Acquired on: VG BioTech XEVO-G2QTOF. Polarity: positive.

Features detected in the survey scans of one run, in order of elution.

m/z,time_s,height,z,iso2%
91.503,496,1.8e2,-,-
449.110,496,1.2e2,-,-
186.982,497,1.8e2,-,-
279.232,497,1.8e2,-,-
90.500,497,1.1e2,-,-
148.061,497,1.8e2,-,-
648.216,497,2.6e2,-,-
94.046,497,2.5e2,-,-
130.045,497,1.4e2,-,-
182.963,497,1.2e2,-,-
190.962,497,1.5e2,-,-
227.200,498,2.0e2,-,-
112.518,498,1.9e2,-,-
131.533,498,1.5e2,-,-
449.116,498,1.4e2,-,-
149.929,498,1.2e2,-,-
381.083,498,1.4e2,-,-
188.957,498,1.4e2,-,-
153.124,498,1.2e2,-,-
199.169,498,1.9e2,-,-
151.034,498,1.4e2,-,-
99.081,498,1.2e2,-,-
139.990,499,2.6e2,-,-
297.246,499,2.2e2,-,-
239.203,499,1.3e2,-,-
130.049,499,3.0e2,-,-
142.121,499,2.7e2,-,-
186.982,499,2.1e2,-,-
140.995,499,1.6e2,-,-
335.202,499,1.3e2,-,-
251.137,500,1.7e2,-,-
527.192,500,1.4e2,-,-
186.955,500,1.9e2,-,-
130.006,501,1.4e2,-,-
223.987,501,2.0e2,-,-
91.504,501,1.9e2,-,-
128.108,501,1.1e2,-,-
94.047,501,1.1e2,-,-
281.247,501,2.8e2,-,-
381.077,501,1.5e2,-,-
648.194,501,1.6e2,-,-
102.036,502,1.4e2,-,-
141.980,502,1.2e2,-,-
91.503,502,1.8e2,-,-
163.036,503,2.4e2,-,-
261.221,503,1.9e2,-,-
715.334,503,1.7e2,-,-
335.193,503,1.3e2,-,-
649.209,503,1.2e2,-,-
182.964,503,1.1e2,-,-
358.168,503,1.1e2,-,-
185.151,503,1.1e2,-,-
142.122,504,3.0e2,-,-
224.166,504,2.6e2,-,-
368.149,504,2.3e2,-,-
113.016,504,2.1e2,-,-
112.516,504,1.9e2,-,-
127.040,504,1.1e2,-,-
367.157,504,2.5e2,-,-
147.931,504,1.7e2,-,-
188.962,504,1.2e2,-,-
281.245,504,2.5e2,-,-
213.184,504,1.4e2,-,-
102.032,504,1.3e2,-,-
151.039,504,1.1e2,-,-
110.019,505,2.9e2,-,-
139.987,505,2.6e2,-,-
694.401,505,1.4e2,-,-
715.319,505,1.3e2,-,-
367.147,505,2.3e2,-,-
295.228,505,1.9e2,-,-
297.243,505,2.8e2,-,-
112.518,505,2.4e2,-,-
149.932,505,1.4e2,-,-
132.531,505,1.3e2,-,-
337.211,505,1.1e2,-,-
223.988,506,1.7e2,-,-
149.929,506,1.6e2,-,-
648.216,506,2.8e2,-,-
130.048,506,1.9e2,-,-
102.033,507,1.6e2,-,-
139.991,507,1.6e2,-,-
165.984,507,1.5e2,-,-
186.981,507,1.5e2,-,-
199.166,507,1.3e2,-,-
184.982,507,3.6e2,-,-
142.124,507,2.2e2,-,-
148.063,507,1.8e2,-,-
449.114,507,1.1e2,-,-
227.201,507,1.1e2,-,-
90.504,508,4.0e2,-,-
113.016,508,2.3e2,-,-
131.532,508,1.4e2,-,-
113.020,508,1.3e2,-,-
527.182,508,1.1e2,-,-
227.196,509,1.4e2,-,-
279.231,509,3.8e2,-,-
224.165,509,2.8e2,-,-
297.240,509,2.4e2,-,-
188.959,509,1.8e2,-,-
131.534,509,1.5e2,-,-
151.036,509,1.4e2,-,-
381.085,509,1.3e2,-,-
111.521,509,4.1e2,-,-
281.247,509,2.2e2,-,-
139.987,509,3.2e2,-,-
91.502,509,1.9e2,-,-
85.075,509,1.1e2,-,-
163.038,510,3.4e2,-,-
169.088,510,1.2e2,-,-
281.244,510,2.8e2,-,-
188.955,510,2.0e2,-,-
269.212,510,1.2e2,-,-
94.045,510,2.4e2,-,-
101.074,510,1.1e2,-,-
156.987,510,1.1e2,-,-
110.021,511,3.0e2,-,-
140.997,511,2.0e2,-,-
251.136,511,1.9e2,-,-
355.105,511,1.7e2,-,-
449.112,511,1.5e2,-,-
190.960,511,1.1e2,-,-
147.932,511,1.6e2,-,-
195.995,511,1.2e2,-,-
182.964,511,1.1e2,-,-
90.500,512,1.7e2,-,-
223.988,512,1.4e2,-,-
186.982,512,2.3e2,-,-
335.206,512,1.2e2,-,-
89.505,512,1.5e2,-,-
113.016,514,2.9e2,-,-
90.505,514,4.6e2,-,-
158.961,514,2.8e2,-,-
130.966,514,1.3e2,-,-
131.533,514,1.6e2,-,-
153.128,514,1.5e2,-,-
114.017,514,1.1e2,-,-
279.235,515,3.5e2,-,-
648.201,515,2.0e2,-,-
102.033,515,1.8e2,-,-
293.214,515,1.1e2,-,-
213.183,515,1.5e2,-,-
149.931,515,1.6e2,-,-
142.990,515,1.4e2,-,-
90.508,515,2.4e2,-,-
171.144,515,2.3e2,-,-
186.975,515,1.4e2,-,-
195.991,515,1.1e2,-,-
163.040,516,2.3e2,-,-
148.060,516,1.9e2,-,-
335.191,516,1.5e2,-,-
147.929,516,1.4e2,-,-
190.954,516,1.2e2,-,-
186.955,516,1.1e2,-,-
297.248,516,1.5e2,-,-
223.986,517,2.0e2,-,-
141.981,517,1.8e2,-,-
251.201,517,1.3e2,-,-
140.992,517,1.7e2,-,-
293.212,517,2.4e2,-,-
224.161,517,1.6e2,-,-
151.033,517,1.4e2,-,-
188.959,517,1.3e2,-,-
131.532,518,2.2e2,-,-
110.021,518,2.0e2,-,-
297.236,518,1.8e2,-,-
153.127,518,1.2e2,-,-
110.019,518,2.2e2,-,-
130.053,518,2.2e2,-,-
335.201,519,2.0e2,-,-
223.990,519,1.5e2,-,-
140.997,519,1.4e2,-,-
151.036,519,1.2e2,-,-
648.192,519,1.3e2,-,-
353.200,519,1.2e2,-,-
163.032,519,1.5e2,-,-
188.959,519,1.4e2,-,-
156.988,519,1.4e2,-,-
94.046,519,1.2e2,-,-
91.508,520,1.5e2,-,-
224.166,520,1.4e2,-,-
102.035,520,1.2e2,-,-
130.965,520,1.2e2,-,-
342.299,520,1.1e2,-,-
281.243,520,2.5e2,-,-
353.210,520,1.6e2,-,-
297.242,520,2.1e2,1,-
251.196,520,1.9e2,-,-
94.042,520,1.1e2,-,-
251.135,521,1.7e2,-,-
518.322,521,1.1e2,-,-
158.004,521,1.1e2,-,-
279.228,521,2.7e2,-,-
158.961,522,3.6e2,-,-
186.981,522,3.0e2,-,-
281.251,522,2.4e2,-,-
114.016,522,1.3e2,-,-
295.221,522,1.3e2,-,-
225.184,522,1.2e2,-,-
148.057,522,1.7e2,-,-
186.955,522,1.4e2,-,-
335.193,522,1.6e2,-,-
195.996,522,1.1e2,-,-
142.122,523,3.9e2,-,-
113.016,523,2.3e2,-,-
381.078,523,1.8e2,-,-
648.224,523,2.4e2,1,-
213.186,523,1.7e2,-,-
190.958,523,1.4e2,-,-
449.106,524,1.5e2,-,-
251.201,525,1.5e2,-,-
112.519,525,2.8e2,-,-
139.987,525,2.8e2,-,-
279.232,525,2.2e2,-,-
297.247,525,1.7e2,-,-
140.992,525,1.2e2,-,-
91.501,525,1.7e2,-,-
130.967,526,1.5e2,-,-
171.145,526,1.1e2,-,-
449.112,526,1.7e2,-,-
91.508,526,1.4e2,-,-
113.020,526,1.3e2,-,-
132.527,526,1.2e2,-,-
223.985,526,1.7e2,-,-
648.201,526,1.8e2,-,-
111.518,526,2.2e2,-,-
279.229,526,2.1e2,-,-
112.522,526,1.6e2,-,-
148.064,527,1.2e2,-,-
297.241,527,1.9e2,-,-
85.076,527,1.2e2,-,-
649.210,527,1.2e2,-,-
153.123,528,1.2e2,-,-
141.982,528,2.3e2,-,-
227.201,528,1.6e2,-,-
648.213,528,2.5e2,-,-
94.047,528,1.7e2,-,-
182.964,528,1.2e2,-,-
147.928,528,1.2e2,-,-
163.037,528,2.9e2,-,-
99.512,528,1.5e2,-,-
353.211,528,1.3e2,-,-
140.996,529,1.8e2,-,-
224.161,529,1.7e2,-,-
158.954,529,1.1e2,-,-
279.234,529,2.5e2,-,-
335.200,529,1.3e2,-,-
241.216,529,1.2e2,-,-
91.503,530,1.9e2,-,-
223.987,530,1.7e2,-,-
110.020,530,1.9e2,-,-
182.960,531,1.4e2,-,-
186.981,531,2.5e2,-,-
148.062,531,2.1e2,-,-
158.960,531,2.5e2,-,-
648.220,531,2.2e2,-,-
156.991,531,2.2e2,-,-
153.127,531,1.2e2,-,-
149.932,532,1.3e2,-,-
141.984,532,2.1e2,-,-
335.201,532,1.2e2,-,-
188.956,532,1.8e2,-,-
148.057,532,1.8e2,-,-
131.532,532,2.0e2,-,-
213.182,533,1.2e2,-,-
449.106,533,1.5e2,-,-
154.988,533,1.2e2,-,-
94.044,535,2.1e2,-,-
190.953,535,1.3e2,-,-
114.015,535,1.2e2,-,-
355.100,535,1.1e2,-,-
149.934,535,1.1e2,-,-
353.213,535,1.4e2,-,-
141.981,535,1.7e2,-,-
190.960,535,1.1e2,-,-
195.993,535,1.9e2,-,-
112.518,536,3.2e2,-,-
279.229,536,2.8e2,-,-
297.246,536,2.3e2,-,-
147.931,536,1.5e2,-,-
227.200,536,1.2e2,-,-
297.240,536,3.0e2,-,-
163.036,536,2.7e2,-,-
113.017,536,2.8e2,-,-
277.215,537,2.9e2,-,-
151.035,537,1.4e2,-,-
91.508,537,1.2e2,-,-
295.229,537,1.2e2,-,-
186.955,537,1.1e2,-,-
184.988,537,3.7e2,-,-
111.524,537,2.7e2,-,-
148.062,537,1.6e2,-,-
158.959,538,1.6e2,-,-
102.033,538,1.5e2,-,-
592.397,538,1.4e2,-,-
649.218,538,1.2e2,-,-
99.512,538,1.2e2,-,-
277.219,538,1.4e2,-,-
113.014,538,1.4e2,-,-
85.075,538,1.3e2,-,-
165.983,538,1.6e2,-,-
188.956,539,1.3e2,-,-
160.980,539,1.2e2,-,-
130.049,539,3.0e2,-,-
281.247,539,3.0e2,-,-
131.532,539,2.7e2,-,-
141.980,539,1.8e2,-,-
142.122,539,4.1e2,-,-
139.987,539,3.5e2,-,-
148.059,539,2.2e2,-,-
147.932,540,1.1e2,-,-
112.519,540,2.8e2,-,-
449.110,540,1.3e2,-,-
149.927,540,1.3e2,-,-
153.133,540,1.3e2,-,-
112.522,540,1.2e2,-,-
91.500,541,1.3e2,-,-
281.241,541,1.3e2,-,-
335.197,541,1.2e2,-,-
329.252,541,1.3e2,-,-
224.164,541,2.7e2,-,-
251.142,541,1.4e2,-,-
188.959,542,2.4e2,-,-
153.126,542,1.2e2,-,-
195.997,542,1.2e2,-,-
284.910,542,1.3e2,-,-
195.988,542,1.2e2,-,-
141.984,542,1.7e2,-,-
182.983,542,1.1e2,-,-
281.256,542,1.7e2,-,-
648.211,542,1.8e2,1,-
335.196,542,1.5e2,-,-
648.226,543,1.8e2,-,-
156.987,543,1.5e2,-,-
227.198,543,1.1e2,-,-
112.518,543,2.9e2,1,-
171.147,543,1.2e2,-,-
213.182,544,1.1e2,-,-
227.202,545,1.8e2,-,-
99.511,545,1.1e2,-,-
281.252,545,1.5e2,-,-
478.292,546,2.5e2,-,-
279.236,546,2.2e2,-,-
251.137,546,1.7e2,-,-
94.044,546,1.7e2,-,-
153.128,546,1.4e2,-,-
284.332,546,2.7e2,-,-
163.038,546,2.6e2,-,-
353.207,546,1.4e2,-,-
255.232,546,1.2e2,-,-
114.018,546,1.1e2,-,-
648.202,546,2.0e2,-,-
141.982,547,1.7e2,-,-
190.956,547,1.3e2,-,-
335.206,547,1.1e2,-,-
113.014,547,2.0e2,-,-
297.233,547,1.1e2,-,-
478.299,547,2.0e2,-,-
478.281,547,1.6e2,-,-
140.995,548,1.6e2,-,-
297.246,548,1.5e2,-,-
224.164,548,2.0e2,-,-
281.248,548,2.0e2,-,-
520.346,548,4.4e2,-,-
158.961,548,2.6e2,-,-
91.503,548,2.5e2,-,-
110.019,549,2.9e2,-,-
521.341,549,2.9e2,-,-
195.993,549,1.3e2,-,-
335.200,549,1.1e2,-,-
99.509,549,1.4e2,-,-
223.989,549,2.5e2,-,-
113.019,549,1.9e2,-,-
112.522,549,1.8e2,-,-
648.200,549,1.6e2,-,-
171.149,549,1.4e2,-,-
381.081,549,1.4e2,-,-
182.958,549,1.1e2,-,-
279.225,550,2.2e2,-,-
281.243,550,1.9e2,-,-
190.960,550,1.7e2,-,-
151.035,550,1.2e2,-,-
163.034,550,1.2e2,-,-
449.113,550,1.5e2,-,-
355.107,550,1.2e2,-,-
85.079,550,1.1e2,-,-
353.265,551,3.3e2,1,-
251.137,551,2.0e2,-,-
200.199,551,1.9e2,-,-
182.962,551,1.6e2,-,-
147.930,551,1.6e2,-,-
101.070,551,1.1e2,-,-
279.231,551,2.4e2,-,-
553.278,551,2.4e2,-,-
90.510,551,1.6e2,-,-
255.234,551,1.6e2,-,-
140.990,551,1.1e2,-,-
156.990,551,1.5e2,-,-
213.184,551,1.2e2,-,-
94.042,551,1.1e2,-,-
